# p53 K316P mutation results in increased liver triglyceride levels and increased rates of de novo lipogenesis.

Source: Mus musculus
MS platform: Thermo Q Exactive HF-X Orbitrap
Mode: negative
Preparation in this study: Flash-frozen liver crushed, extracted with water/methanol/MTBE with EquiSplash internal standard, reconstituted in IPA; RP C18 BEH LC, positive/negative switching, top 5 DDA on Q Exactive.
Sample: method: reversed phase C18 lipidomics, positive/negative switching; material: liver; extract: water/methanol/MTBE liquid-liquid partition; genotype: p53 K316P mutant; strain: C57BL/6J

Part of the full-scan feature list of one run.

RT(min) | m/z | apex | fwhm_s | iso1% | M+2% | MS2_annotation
10.77 | 803.5660 | 1.4e6 | 29 | - | - |
10.77 | 925.5992 | 1.3e6 | 6 | - | - |
10.79 | 742.5405 | 5.3e8 | 6 | 46 | 12 |
10.79 | 1555.1517 | 3.3e7 | 6 | 54 | 19 |
10.79 | 1486.0863 | 2.8e7 | 6 | 98 | 49 |
10.79 | 1510.0856 | 1.8e7 | 8 | 88 | 57 |
10.79 | 1528.1326 | 6.8e6 | 8 | 89 | 52 |
10.79 | 1518.0846 | 3.5e6 | 5 | 81 | 65 |
10.79 | 889.5814 | 3.0e6 | 8 | 55 | - |
10.79 | 279.2330 | 2.6e6 | 6 | - | - |
10.79 | 1532.0644 | 1.9e6 | 8 | 87 | - |
10.81 | 750.5451 | 3.5e7 | 6 | 50 | - |
10.81 | 868.6084 | 1.6e7 | 6 | 52 | 17 | C48H87NO10P-
10.81 | 810.5294 | 1.2e7 | 10 | 47 | - |
10.81 | 818.5947 | 9.9e6 | 7 | 40 | - |
10.81 | 1494.0910 | 3.9e6 | 5 | 87 | 56 |
10.81 | 808.5876 | 3.9e6 | 6 | 60 | - | C46H83NO8P-
10.81 | 758.5714 | 3.3e6 | 8 | 44 | - |
10.81 | 1566.1503 | 3.0e6 | 5 | 114 | - |
10.81 | 1508.0679 | 2.9e6 | 7 | 91 | - |
10.81 | 1516.1384 | 1.7e6 | 5 | 102 | - |
10.83 | 838.5617 | 5.6e6 | 28 | 51 | - | C46H81NO10P-
10.83 | 915.5982 | 2.4e6 | 7 | - | - |
10.83 | 777.6119 | 1.7e6 | 5 | - | - |
10.83 | 717.5924 | 1.2e6 | 5 | - | - |
10.88 | 790.5981 | 1.5e7 | 6 | 51 | - |
10.88 | 788.5466 | 6.4e6 | 18 | - | - |
10.88 | 730.5755 | 5.6e6 | 6 | 48 | - |
10.90 | 1480.8919 | 1.5e7 | 6 | 81 | 38 |
10.90 | 764.5833 | 9.1e6 | 6 | 48 | - |
10.90 | 840.6141 | 5.0e6 | 6 | 48 | - |
10.90 | 704.5618 | 4.1e6 | 5 | 39 | - |
10.90 | 778.5732 | 4.0e6 | 21 | 43 | - |
10.90 | 789.6140 | 2.4e6 | 6 | - | - |
10.90 | 860.5443 | 2.2e6 | 6 | 57 | - |
10.90 | 729.5933 | 2.1e6 | 5 | - | - |
10.92 | 792.5567 | 4.9e7 | 6 | 52 | - |
10.92 | 906.6251 | 1.5e7 | 5 | 54 | - | C50H88NO8P [M+HCOO]-
10.94 | 768.5561 | 1.4e8 | 7 | 47 | - | PE 38:3, C43H80NO8P [M-H]-
10.94 | 844.6091 | 2.8e7 | 5 | 58 | 23 |
